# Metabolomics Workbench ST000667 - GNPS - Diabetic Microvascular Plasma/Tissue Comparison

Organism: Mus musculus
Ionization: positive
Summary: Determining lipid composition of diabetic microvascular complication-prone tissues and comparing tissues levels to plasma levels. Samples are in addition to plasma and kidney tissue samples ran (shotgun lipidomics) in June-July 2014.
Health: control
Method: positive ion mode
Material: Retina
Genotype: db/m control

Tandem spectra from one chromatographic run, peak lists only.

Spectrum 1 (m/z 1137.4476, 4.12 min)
1137.447/3371
1079.392/393
943.413/9999
253.089/2746
195.035/794

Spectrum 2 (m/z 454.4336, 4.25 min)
454.437/7885
437.395/519
419.388/931
413.265/9999
259.067/399
149.023/2397
141.091/565
59.064/4336

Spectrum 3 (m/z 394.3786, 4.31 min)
377.326/2942
377.260/1516
359.297/538
334.036/432
293.004/1457
250.993/543
232.982/1516
229.933/359
195.122/3801
195.040/396
151.026/349
150.028/478
149.025/549
133.087/464
89.061/637
59.063/9999

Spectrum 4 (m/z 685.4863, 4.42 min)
685.488/1404
491.455/9999
430.089/613
429.089/434
418.367/554
341.012/432

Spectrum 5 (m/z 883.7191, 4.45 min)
883.720/8232
866.699/1061
866.673/1135
724.528/306
698.518/1905
698.482/301
599.429/9999
503.463/341
291.214/550
233.174/483
175.132/870
117.091/917

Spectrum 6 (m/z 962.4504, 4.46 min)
962.447/3630
945.494/408
945.425/8598
903.372/9999
785.301/1632
785.274/323
667.212/372

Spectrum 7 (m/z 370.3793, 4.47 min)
370.377/1711
353.335/1367
353.313/456
353.301/304
353.253/1518
317.313/1008
312.327/2237
309.951/569
293.235/554
265.249/395
59.063/9999

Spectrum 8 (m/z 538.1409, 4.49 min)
538.145/2780
538.133/464
521.142/5019
521.097/1197
503.109/1009
415.020/814
400.975/400
299.062/3672
297.080/2756
281.052/7704
225.038/1199
223.086/448
223.063/9999
207.031/2912
201.041/1913

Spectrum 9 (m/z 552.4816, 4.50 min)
552.484/9999
535.455/5893
447.414/216
384.355/266
384.138/200
341.342/627
338.342/250
215.128/511
214.995/399
214.895/224
177.114/497
133.088/696
89.061/529
71.088/251

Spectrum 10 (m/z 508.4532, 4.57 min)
508.460/9335
491.430/9999
448.339/305
435.381/602
379.170/842
360.332/1095
338.339/1193
239.149/1003
177.116/671
171.147/566
133.085/582
89.062/943

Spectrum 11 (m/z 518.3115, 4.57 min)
518.308/7499
483.330/434
458.306/564
445.386/2989
444.382/3402
427.374/408
379.347/770
360.323/9999
252.201/314
181.021/399
180.980/1987
123.117/914

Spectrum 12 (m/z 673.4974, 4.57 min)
673.502/5663
569.339/2604
336.132/6001
336.123/9999
184.077/8564
184.065/5922

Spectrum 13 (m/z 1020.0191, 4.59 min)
1020.016/2419
825.729/1136
682.685/7748
681.709/495
681.679/2600
345.351/5439
344.350/9999
338.341/931

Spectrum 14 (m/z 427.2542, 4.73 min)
427.254/9999
364.906/497
344.982/1531
257.039/209
247.073/409
247.063/1568
233.003/397
197.009/183
194.996/1454
179.000/2496
164.986/1171

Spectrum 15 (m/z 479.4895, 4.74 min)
479.494/9999
477.956/91
462.478/134
462.457/134
462.410/179
406.401/335
376.354/1116
375.347/134
356.069/275
350.221/156
340.361/358
317.148/111
314.991/799
298.233/179
298.213/72
242.163/226
241.156/151
225.060/62
195.038/116
151.093/51
123.119/354
116.969/75
89.060/98
84.105/57
84.083/254
60.067/64
59.063/788
58.068/79

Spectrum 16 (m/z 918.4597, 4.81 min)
918.458/9999
901.424/783
831.421/2088
503.187/5239

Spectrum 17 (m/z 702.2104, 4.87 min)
702.210/9999
699.961/198
685.184/258
667.178/1500
519.128/211
503.110/292
445.120/4541
429.085/4870
415.046/209
371.100/6464
359.028/482
355.068/6552
341.017/2473
324.986/259
315.092/297
299.059/443
297.082/1130
285.007/449
281.049/1532
266.999/895
225.041/207
223.064/1471
207.031/329
149.046/291

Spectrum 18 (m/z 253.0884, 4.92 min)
253.090/1172
195.036/9999
134.979/544
116.968/6967
59.063/3869

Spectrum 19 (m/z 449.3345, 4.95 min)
300.992/379
259.142/704
256.969/350
255.089/3025
255.006/1163
238.995/676
197.040/1534
196.044/1837
195.036/5494
142.181/521
116.968/1655
59.063/9999

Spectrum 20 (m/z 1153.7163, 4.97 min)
1153.708/9447
1135.775/753
1135.718/9999
1135.674/669
862.618/1312
844.631/3464
844.591/649
700.572/5488
700.547/1249
682.604/389
682.555/3276
682.536/649
538.542/980
538.521/346
538.506/2132
520.502/9516
517.484/1525
502.499/835
444.389/628
292.096/679
274.083/493
264.291/363
264.264/888

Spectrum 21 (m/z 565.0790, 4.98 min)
371.055/9999
329.008/1456
310.994/368
268.952/328
195.036/2549
116.968/341

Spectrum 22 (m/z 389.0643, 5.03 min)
389.064/790
371.055/1888
195.036/9999
134.979/510
116.968/3188

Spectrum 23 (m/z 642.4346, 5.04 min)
642.430/2585
625.408/9999
566.086/1119
505.367/392
505.346/845
390.062/310
385.304/992
372.062/907
195.038/792
105.071/1255

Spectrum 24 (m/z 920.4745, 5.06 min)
920.478/9999
903.531/238
833.440/2697
532.490/519
531.488/241
505.203/6762
503.185/654

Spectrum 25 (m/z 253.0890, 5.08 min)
253.090/1139
195.036/9999
134.979/583
116.968/7099
59.063/3520

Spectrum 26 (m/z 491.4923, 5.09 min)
491.491/9999
489.909/163
489.882/102
474.467/100
474.450/100
418.403/687
418.392/188
352.359/285
335.325/320
297.178/111
195.035/180
123.123/112
123.113/102
100.111/92
59.062/2749
58.067/126

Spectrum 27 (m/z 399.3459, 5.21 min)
381.304/2012
338.964/9999
299.161/7966
296.957/1420
279.053/1376
256.961/5565
199.075/5545
180.984/831
143.015/986
59.063/792
57.070/311
55.059/306

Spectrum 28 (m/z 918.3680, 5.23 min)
918.362/1720
910.535/707
909.545/2481
908.531/2617
901.342/9999
783.248/639
725.541/1327
724.533/2780
723.529/4184
503.191/707
385.271/471

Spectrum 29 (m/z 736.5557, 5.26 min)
736.555/2778
678.504/9999
595.483/325
551.490/1355
184.070/2912

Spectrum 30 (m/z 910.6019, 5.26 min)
852.551/4917
725.540/9999
724.534/1874
723.532/707
184.074/470

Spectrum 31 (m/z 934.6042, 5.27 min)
930.577/491
876.543/9999
546.503/565
545.506/1693
184.070/820

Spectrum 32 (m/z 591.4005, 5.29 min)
591.400/6850
533.379/355
533.347/9999
448.981/868
445.013/864
59.062/1186

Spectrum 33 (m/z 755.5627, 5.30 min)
561.495/1059
519.485/9999
237.082/3501
195.037/950
184.073/541

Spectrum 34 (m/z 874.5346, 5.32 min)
874.530/9999
815.500/54
815.476/797
815.453/1042
815.413/54
787.444/107
691.531/150
691.483/617
691.460/1268
669.488/98
520.486/478
519.493/130
519.469/87

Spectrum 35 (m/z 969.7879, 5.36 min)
969.796/3698
952.810/420
952.762/2147
911.575/411
657.472/5156
599.500/9999
597.585/740
519.487/965
367.289/435
313.277/1299
233.178/981
175.131/300

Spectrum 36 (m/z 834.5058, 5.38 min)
834.507/9999
693.485/9086
649.515/3481

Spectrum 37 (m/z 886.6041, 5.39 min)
828.551/2148
701.538/9999
700.536/1723
699.534/953

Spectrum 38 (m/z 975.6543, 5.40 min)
975.649/9999
917.621/970
917.588/582
915.411/1163
781.555/2148
780.540/537
779.534/1609
723.530/4996
618.000/955
519.491/1314
220.034/570
184.075/261

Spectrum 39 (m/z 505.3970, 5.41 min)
505.399/9516
445.344/2280
444.981/1139
432.373/3371
380.983/527
340.863/997
312.965/956
59.063/9999

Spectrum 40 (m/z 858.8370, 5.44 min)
815.452/339
673.519/9999
669.495/1440
532.478/593
531.483/690
519.488/6743
